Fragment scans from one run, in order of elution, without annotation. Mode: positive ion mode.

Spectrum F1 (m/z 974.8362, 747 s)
M/Z, rel. int.
903.783, 188
771.837, 188
770.091, 153
755.821, 163
636.241, 194
600.865, 179
599.168, 210
566.885, 883
515.892, 157
498.892, 720
437.194, 153
431.917, 182
430.910, 999
362.926, 520
309.154, 225
295.935, 153
294.927, 160
226.952, 548

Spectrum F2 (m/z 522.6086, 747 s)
M/Z, rel. int.
520.640, 835
520.590, 611
520.331, 641
519.242, 909
514.586, 581
482.320, 551
434.489, 701
385.158, 537
350.309, 939
336.918, 626
283.259, 775
280.089, 849
243.934, 671
235.135, 835
226.958, 686
216.932, 999
191.022, 566
163.047, 730

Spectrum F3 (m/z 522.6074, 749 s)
M/Z, rel. int.
520.837, 913
520.601, 758
451.365, 999
349.361, 913
349.153, 741
335.198, 706
291.158, 758
289.141, 844
282.312, 741
270.285, 982
268.290, 947
267.153, 999
200.949, 861
180.110, 861
158.967, 810
134.999, 913
124.123, 741
107.965, 878

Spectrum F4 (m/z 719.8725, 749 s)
M/Z, rel. int.
446.910, 170
420.897, 197
379.919, 193
375.920, 170
362.924, 252
344.886, 180
312.931, 170
310.931, 275
296.998, 197
294.923, 203
242.954, 252
242.929, 216
239.963, 174
226.952, 999
200.953, 200
191.064, 167
158.963, 567
156.146, 177

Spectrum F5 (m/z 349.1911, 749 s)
M/Z, rel. int.
347.200, 999
277.186, 999
236.125, 440
232.054, 508
231.064, 898
215.090, 559
162.050, 643
149.062, 288
129.987, 829
104.990, 795

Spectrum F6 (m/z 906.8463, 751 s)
M/Z, rel. int.
881.821, 167
771.487, 180
704.877, 154
608.909, 214
583.885, 180
567.907, 177
566.891, 578
500.911, 194
498.908, 815
461.933, 187
431.918, 157
430.915, 999
364.934, 157
362.929, 862
311.945, 167
294.941, 311
226.954, 719
158.966, 160

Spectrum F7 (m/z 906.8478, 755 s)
M/Z, rel. int.
771.615, 100
770.855, 155
702.866, 187
634.884, 167
633.071, 102
579.911, 98
566.886, 364
499.900, 106
498.905, 315
430.913, 749
362.925, 916
294.937, 171
268.972, 146
242.926, 108
227.953, 106
226.952, 999
158.962, 181
90.972, 146

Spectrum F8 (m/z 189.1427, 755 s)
M/Z, rel. int.
187.124, 123
175.130, 198
175.123, 111
175.115, 127
174.118, 105
162.124, 99
160.108, 204
150.125, 121
149.120, 506
148.112, 324
146.100, 97
136.134, 103
135.102, 133
134.117, 131
134.094, 999
106.905, 107
106.065, 111
91.051, 131

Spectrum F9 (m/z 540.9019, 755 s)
M/Z, rel. int.
539.270, 130
538.836, 178
500.391, 139
498.318, 156
474.227, 141
371.178, 141
298.919, 139
270.983, 139
269.090, 139
268.946, 144
242.933, 136
200.952, 999
158.967, 127
135.011, 243
133.988, 159
130.989, 170
129.985, 266
128.952, 156

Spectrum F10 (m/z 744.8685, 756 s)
M/Z, rel. int.
702.855, 220
678.919, 216
676.914, 206
676.860, 209
608.889, 333
540.879, 446
538.933, 192
499.901, 196
472.899, 999
469.930, 237
447.908, 223
404.910, 704
401.939, 223
401.233, 206
362.918, 319
354.893, 213
336.928, 611
226.954, 494

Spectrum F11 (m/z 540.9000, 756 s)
M/Z, rel. int.
538.593, 180
411.023, 120
405.253, 140
403.160, 140
377.156, 205
335.104, 126
311.125, 120
268.910, 120
265.959, 325
226.953, 194
200.952, 999
173.073, 131
161.026, 148
159.965, 183
158.962, 157
136.116, 157
135.004, 183
129.989, 285

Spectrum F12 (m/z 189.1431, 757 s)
M/Z, rel. int.
175.129, 66
174.177, 39
174.126, 197
173.103, 171
172.113, 78
162.107, 75
160.112, 107
159.094, 94
150.126, 68
149.118, 359
148.114, 92
135.104, 91
134.097, 999
133.070, 91
132.076, 87
131.077, 126
128.963, 103
108.902, 98

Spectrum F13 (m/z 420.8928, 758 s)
M/Z, rel. int.
419.264, 258
418.260, 170
362.271, 184
353.262, 275
350.181, 163
323.135, 170
307.258, 156
267.063, 211
254.984, 153
249.157, 173
237.167, 166
226.951, 472
218.066, 228
216.922, 999
214.962, 173
158.963, 309
146.980, 153
137.058, 170

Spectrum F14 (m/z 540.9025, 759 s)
M/Z, rel. int.
493.218, 84
383.210, 95
366.907, 120
338.050, 84
270.983, 131
253.134, 115
234.163, 122
226.960, 111
221.971, 142
202.989, 80
200.951, 999
158.985, 86
158.962, 106
150.126, 95
136.048, 97
135.002, 115
129.987, 206
73.978, 131

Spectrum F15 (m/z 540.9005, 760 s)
M/Z, rel. int.
538.617, 139
538.581, 160
538.282, 144
468.937, 136
398.852, 125
385.164, 157
333.960, 139
303.155, 173
283.260, 218
268.939, 163
235.136, 139
228.964, 152
226.946, 248
200.952, 999
158.962, 117
135.000, 293
129.991, 210
123.043, 123

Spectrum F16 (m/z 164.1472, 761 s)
M/Z, rel. int.
162.122, 37
150.145, 34
149.118, 173
148.110, 195
146.095, 47
139.059, 34
136.109, 95
135.104, 999
134.097, 614
133.073, 31
125.078, 39
121.089, 65
120.078, 138
119.069, 40
107.067, 48
103.054, 34
94.070, 40
91.051, 39

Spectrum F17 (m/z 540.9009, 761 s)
M/Z, rel. int.
539.321, 123
539.279, 115
538.606, 148
451.379, 108
419.788, 125
391.281, 108
359.285, 120
322.889, 128
310.925, 158
304.852, 110
268.943, 145
266.975, 113
226.955, 143
202.003, 163
200.957, 999
158.961, 258
134.016, 115
132.988, 160

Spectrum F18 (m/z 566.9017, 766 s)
M/Z, rel. int.
434.900, 62
429.109, 53
300.905, 46
295.947, 51
295.106, 51
294.931, 132
235.131, 52
228.959, 60
227.956, 75
227.008, 44
226.953, 999
205.082, 52
202.961, 45
197.971, 49
159.970, 59
158.964, 378
143.109, 50
118.064, 48

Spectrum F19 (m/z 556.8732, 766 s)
M/Z, rel. int.
555.372, 278
554.880, 139
554.350, 172
553.474, 127
436.878, 154
427.321, 130
301.209, 181
283.978, 163
265.978, 139
227.134, 178
226.951, 999
218.919, 187
218.084, 151
216.923, 897
200.952, 413
190.815, 142
158.964, 362
129.986, 148

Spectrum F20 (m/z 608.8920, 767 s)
M/Z, rel. int.
416.237, 105
413.186, 105
407.280, 158
376.185, 128
336.935, 203
335.221, 102
294.944, 126
270.991, 119
268.944, 112
247.014, 130
227.948, 140
226.954, 713
208.893, 156
201.959, 105
200.954, 999
197.982, 133
158.975, 119
135.002, 135

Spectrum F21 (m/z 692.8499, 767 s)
M/Z, rel. int.
536.227, 202
387.260, 209
386.273, 390
385.268, 279
362.936, 434
352.897, 340
336.923, 306
296.979, 222
294.947, 377
284.906, 198
226.954, 999
226.223, 185
218.918, 310
216.928, 353
201.956, 205
200.949, 195
158.964, 518
135.004, 195

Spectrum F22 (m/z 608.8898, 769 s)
M/Z, rel. int.
606.400, 122
588.603, 111
539.431, 107
473.919, 162
472.901, 107
404.915, 328
337.135, 118
336.926, 999
317.905, 103
314.871, 126
271.973, 118
270.976, 132
268.965, 134
265.963, 103
249.151, 111
226.954, 132
200.952, 480
132.990, 107

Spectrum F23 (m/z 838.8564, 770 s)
M/Z, rel. int.
733.763, 107
719.851, 87
634.865, 98
628.817, 87
498.901, 294
432.910, 92
431.913, 122
430.911, 560
367.102, 92
363.931, 133
362.924, 359
311.933, 85
295.043, 90
294.938, 249
273.071, 101
228.953, 87
226.950, 999
158.955, 92

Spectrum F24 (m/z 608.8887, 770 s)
M/Z, rel. int.
607.060, 117
573.831, 108
539.330, 104
523.070, 112
336.928, 127
276.932, 227
270.983, 135
268.959, 100
265.961, 129
249.116, 114
243.940, 121
242.926, 110
226.950, 129
202.962, 108
200.951, 999
159.970, 98
158.961, 164
129.990, 108

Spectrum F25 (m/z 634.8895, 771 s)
M/Z, rel. int.
542.842, 48
500.264, 45
430.919, 62
368.905, 52
363.924, 57
362.929, 106
352.910, 44
320.876, 42
315.208, 51
243.940, 50
228.958, 124
227.948, 81
227.065, 44
226.953, 999
209.071, 45
200.957, 59
158.965, 380
129.987, 47

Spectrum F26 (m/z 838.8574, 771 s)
M/Z, rel. int.
566.881, 210
506.175, 95
499.921, 89
499.885, 100
498.909, 384
432.928, 103
430.916, 759
422.890, 102
362.926, 999
294.937, 479
270.997, 110
260.939, 91
250.857, 91
242.929, 93
227.954, 175
226.954, 760
200.955, 114
158.960, 172

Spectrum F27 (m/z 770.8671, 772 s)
M/Z, rel. int.
725.096, 54
672.749, 56
583.908, 63
566.880, 65
498.901, 93
431.925, 56
430.921, 252
369.208, 55
363.933, 109
362.927, 553
296.952, 60
295.950, 54
294.937, 112
291.864, 54
227.958, 108
226.952, 999
216.931, 53
158.964, 152

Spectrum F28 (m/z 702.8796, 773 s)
M/Z, rel. int.
632.514, 37
616.554, 38
497.140, 43
446.911, 60
430.912, 194
409.243, 45
364.121, 37
362.928, 185
296.987, 65
294.937, 180
244.024, 38
232.924, 39
227.958, 88
226.952, 999
200.952, 72
160.964, 49
159.968, 40
158.964, 187

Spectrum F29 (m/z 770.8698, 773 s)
M/Z, rel. int.
739.991, 70
566.895, 67
562.832, 51
557.505, 52
430.917, 427
363.930, 86
362.931, 299
352.906, 64
301.203, 57
296.942, 77
294.938, 139
293.877, 70
287.157, 60
242.925, 57
227.958, 56
226.953, 999
197.971, 49
158.968, 104

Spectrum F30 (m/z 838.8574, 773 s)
M/Z, rel. int.
724.106, 105
708.807, 115
566.891, 183
498.903, 564
432.925, 180
431.911, 168
430.917, 999
380.944, 109
363.930, 111
362.925, 733
335.247, 118
295.948, 92
294.941, 162
228.953, 118
226.952, 936
200.954, 118
199.104, 92
158.964, 101

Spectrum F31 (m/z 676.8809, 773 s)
M/Z, rel. int.
547.322, 145
542.929, 161
540.911, 158
472.906, 313
406.948, 134
405.909, 163
404.916, 581
389.058, 150
337.938, 187
336.930, 999
333.955, 137
294.939, 174
270.984, 142
265.960, 442
233.179, 147
226.952, 252
200.954, 145
158.963, 284

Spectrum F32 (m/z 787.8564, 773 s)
M/Z, rel. int.
784.938, 186
627.838, 180
584.876, 180
515.892, 325
514.883, 217
447.902, 208
446.900, 312
430.916, 230
417.311, 189
412.927, 186
378.921, 646
350.205, 189
243.940, 240
242.937, 268
226.951, 999
166.020, 173
135.007, 208
90.981, 180

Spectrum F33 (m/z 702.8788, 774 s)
M/Z, rel. int.
631.868, 64
556.885, 50
541.855, 53
437.182, 75
436.866, 53
430.915, 151
369.916, 53
364.991, 54
362.927, 385
325.173, 50
295.011, 54
294.985, 54
294.938, 188
290.272, 49
227.956, 67
226.954, 999
159.966, 50
158.965, 163

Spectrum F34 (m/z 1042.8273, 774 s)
M/Z, rel. int.
974.245, 197
908.088, 114
906.826, 407
771.863, 149
770.856, 313
738.790, 133
702.861, 404
661.396, 112
648.586, 162
636.881, 120
634.885, 128
566.898, 162
498.891, 130
430.915, 215
294.943, 162
259.018, 109
226.953, 999
158.963, 154

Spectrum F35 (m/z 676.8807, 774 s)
M/Z, rel. int.
674.372, 169
622.926, 208
472.897, 418
447.910, 214
434.889, 190
430.946, 199
430.913, 165
406.908, 147
405.920, 286
404.918, 551
362.933, 165
336.927, 999
294.941, 286
265.991, 160
265.964, 147
226.953, 358
200.955, 584
158.962, 178

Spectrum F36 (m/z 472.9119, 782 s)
M/Z, rel. int.
471.326, 310
417.256, 217
405.703, 391
371.194, 271
363.140, 239
337.210, 299
331.884, 217
310.929, 244
252.300, 532
226.951, 250
226.219, 337
202.981, 217
200.952, 999
179.070, 391
175.127, 217
158.965, 516
135.001, 293
132.988, 250

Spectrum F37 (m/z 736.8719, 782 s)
M/Z, rel. int.
733.636, 139
706.825, 141
635.849, 129
634.893, 134
624.867, 132
566.886, 144
540.886, 129
530.859, 326
434.986, 125
430.914, 280
405.919, 125
362.928, 172
326.903, 141
294.939, 149
270.987, 199
227.953, 125
226.952, 999
158.962, 211

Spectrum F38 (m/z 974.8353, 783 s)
M/Z, rel. int.
634.887, 171
569.890, 214
567.891, 164
566.880, 808
553.383, 155
530.878, 230
498.905, 717
434.935, 220
433.919, 168
432.850, 161
430.914, 999
420.881, 151
362.929, 286
294.936, 220
270.979, 151
227.962, 164
226.952, 828
158.969, 161

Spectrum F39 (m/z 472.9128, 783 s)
M/Z, rel. int.
471.336, 180
470.252, 206
405.301, 146
387.323, 193
352.964, 163
334.157, 133
289.995, 203
280.054, 130
267.079, 127
225.134, 170
211.003, 216
201.958, 156
200.951, 999
193.081, 146
183.167, 133
158.964, 170
150.128, 250
135.001, 220

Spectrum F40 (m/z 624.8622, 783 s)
M/Z, rel. int.
622.936, 175
622.469, 185
608.875, 200
501.990, 188
489.902, 188
481.867, 216
430.916, 298
422.340, 175
420.879, 354
404.896, 225
352.896, 401
336.925, 338
226.952, 999
218.925, 332
216.923, 432
200.953, 191
158.966, 288
123.941, 179

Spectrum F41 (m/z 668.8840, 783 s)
M/Z, rel. int.
566.886, 238
548.389, 157
540.884, 238
535.275, 154
532.888, 152
472.901, 162
430.915, 309
404.911, 225
394.896, 328
362.926, 379
353.997, 152
336.935, 206
326.903, 222
311.297, 160
294.934, 165
226.954, 999
200.955, 179
158.961, 309

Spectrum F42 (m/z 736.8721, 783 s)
M/Z, rel. int.
702.865, 165
634.856, 208
601.023, 178
531.869, 156
462.889, 202
430.913, 301
410.849, 178
362.923, 307
353.899, 169
352.904, 153
336.926, 184
247.125, 180
242.929, 153
227.959, 220
226.949, 999
200.955, 178
158.972, 180
106.953, 178

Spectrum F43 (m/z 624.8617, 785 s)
M/Z, rel. int.
472.903, 240
420.877, 157
418.256, 134
411.361, 175
366.921, 139
362.922, 170
352.894, 170
336.926, 296
284.908, 200
242.931, 134
226.954, 999
218.922, 301
217.933, 142
216.924, 496
200.954, 523
158.984, 144
158.964, 314
135.001, 137

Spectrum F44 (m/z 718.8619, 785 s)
M/Z, rel. int.
582.895, 196
560.842, 140
532.863, 178
530.854, 165
465.216, 127
449.005, 134
447.899, 125
430.913, 174
421.890, 140
380.992, 125
378.914, 274
336.932, 167
311.927, 225
310.930, 187
266.884, 129
227.954, 207
226.951, 999
158.963, 200

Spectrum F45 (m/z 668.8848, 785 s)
M/Z, rel. int.
570.888, 110
566.877, 187
531.850, 118
499.909, 133
498.898, 239
467.730, 127
462.859, 131
431.914, 141
430.917, 330
420.883, 156
404.909, 208
396.877, 152
394.880, 123
362.932, 388
326.896, 114
295.186, 152
226.949, 999
158.964, 235

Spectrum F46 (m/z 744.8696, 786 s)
M/Z, rel. int.
651.841, 120
634.866, 158
608.881, 310
598.829, 116
582.877, 216
541.892, 114
540.892, 484
498.885, 112
473.904, 192
472.903, 833
430.916, 148
404.913, 999
362.928, 198
337.927, 140
336.927, 298
226.953, 519
200.953, 176
158.963, 226

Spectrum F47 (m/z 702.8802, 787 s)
M/Z, rel. int.
566.899, 22
446.899, 21
431.904, 26
430.912, 140
363.916, 21
362.927, 258
294.937, 162
227.954, 64
226.952, 999
158.963, 136

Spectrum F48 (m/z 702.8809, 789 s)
M/Z, rel. int.
680.864, 27
626.841, 31
582.870, 25
498.905, 25
430.912, 118
420.942, 26
385.183, 26
363.945, 25
362.927, 251
336.923, 24
298.028, 25
295.949, 29
294.938, 141
271.104, 25
227.954, 45
226.952, 999
158.966, 142
90.974, 25

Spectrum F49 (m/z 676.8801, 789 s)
M/Z, rel. int.
582.883, 66
538.826, 62
514.882, 87
448.896, 76
446.921, 76
446.894, 59
404.917, 200
390.164, 74
376.109, 72
359.273, 85
337.925, 101
336.926, 525
310.925, 85
227.944, 74
226.950, 343
206.889, 56
201.959, 105
200.953, 999

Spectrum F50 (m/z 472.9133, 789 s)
M/Z, rel. int.
433.828, 161
408.082, 136
407.238, 118
400.236, 143
332.874, 200
319.119, 128
310.925, 114
307.198, 221
289.152, 168
265.105, 214
242.938, 146
226.956, 235
201.952, 221
200.951, 999
200.070, 128
174.953, 339
158.964, 360
153.095, 196

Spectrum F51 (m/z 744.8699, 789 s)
M/Z, rel. int.
741.459, 99
576.895, 115
541.893, 112
540.909, 145
502.886, 110
474.907, 97
472.904, 219
404.909, 339
362.927, 135
338.925, 109
337.932, 132
336.925, 999
268.938, 105
226.951, 280
200.953, 706
174.942, 110
158.964, 104
151.075, 92

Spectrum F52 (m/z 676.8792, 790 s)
M/Z, rel. int.
442.888, 83
404.918, 140
393.277, 82
375.170, 95
362.931, 120
338.931, 80
336.928, 649
280.894, 80
268.938, 138
242.924, 82
226.954, 275
201.953, 92
200.953, 999
174.942, 86
160.964, 86
158.966, 218
107.964, 80
106.965, 96

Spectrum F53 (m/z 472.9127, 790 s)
M/Z, rel. int.
436.857, 247
428.738, 191
424.348, 280
396.195, 290
294.976, 318
261.138, 290
242.939, 243
236.925, 201
226.952, 252
217.109, 229
200.954, 999
190.950, 210
174.953, 285
171.079, 308
158.968, 252
152.120, 331
135.002, 290
104.992, 196

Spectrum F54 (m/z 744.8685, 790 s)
M/Z, rel. int.
657.683, 162
600.738, 165
540.870, 184
469.788, 156
447.899, 153
430.903, 334
404.910, 381
362.928, 234
338.915, 169
336.930, 896
294.952, 153
282.883, 300
268.936, 222
226.952, 818
207.021, 153
201.800, 156
200.954, 999
158.965, 184

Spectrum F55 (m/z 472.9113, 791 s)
M/Z, rel. int.
387.168, 280
366.890, 360
353.059, 286
323.036, 360
321.061, 347
300.891, 329
292.906, 292
226.950, 323
220.937, 317
217.115, 341
200.954, 999
198.933, 670
194.936, 317
178.956, 311
174.947, 353
158.965, 469
135.011, 268
90.979, 372

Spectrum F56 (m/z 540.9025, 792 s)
M/Z, rel. int.
475.338, 102
465.862, 112
375.907, 100
360.892, 108
311.095, 102
298.911, 135
295.130, 147
294.938, 94
288.923, 96
262.933, 96
226.953, 355
220.932, 108
200.953, 999
197.935, 98
184.069, 98
158.965, 273
156.944, 112
103.014, 145

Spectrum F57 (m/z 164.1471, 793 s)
M/Z, rel. int.
162.112, 129
150.128, 103
149.140, 49
149.119, 357
148.111, 135
136.841, 49
136.110, 125
135.104, 681
134.095, 999
131.069, 82
130.064, 110
121.089, 140
120.076, 230
107.064, 90
105.059, 84

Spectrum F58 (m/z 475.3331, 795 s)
M/Z, rel. int.
459.200, 704
408.882, 753
408.818, 851
406.837, 720
399.150, 720
386.810, 737
342.967, 737
333.222, 851
328.866, 901
312.872, 720
300.886, 917
290.897, 999
268.121, 753
242.929, 901
220.931, 884
208.064, 769
200.958, 818
107.966, 737

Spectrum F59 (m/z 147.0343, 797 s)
M/Z, rel. int.
140.030, 148
135.104, 999
134.096, 587
133.965, 247
133.075, 119
132.080, 148
126.966, 152
124.013, 181
123.970, 211
121.968, 237
120.078, 317
119.076, 218
107.072, 346
107.010, 208
106.063, 201
106.003, 583
105.955, 336
93.067, 145

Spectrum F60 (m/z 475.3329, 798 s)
M/Z, rel. int.
475.326, 999
473.321, 150
433.177, 147
422.859, 173
417.281, 180
375.812, 215
374.898, 160
372.817, 157
371.270, 180
279.072, 206
274.915, 173
256.906, 163
255.212, 166
242.926, 173
230.907, 170
203.062, 140
200.053, 219
137.062, 193

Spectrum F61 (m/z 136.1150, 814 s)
M/Z, rel. int.
136.113, 222
134.145, 47
134.096, 271
122.093, 464
121.112, 138
121.087, 999
120.081, 417
116.046, 121
107.068, 145
106.990, 133
106.064, 195
104.048, 96
101.945, 121
95.078, 123
94.064, 143
93.047, 106
91.048, 160

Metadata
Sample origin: Acropora yongei
Instrument: maXis
Preparation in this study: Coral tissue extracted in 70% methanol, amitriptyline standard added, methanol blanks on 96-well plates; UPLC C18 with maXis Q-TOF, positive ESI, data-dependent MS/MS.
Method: C18 UPLC, positive ESI, maXis Q-TOF
Material: coral tissue extract
Extract: 70% methanol
Title: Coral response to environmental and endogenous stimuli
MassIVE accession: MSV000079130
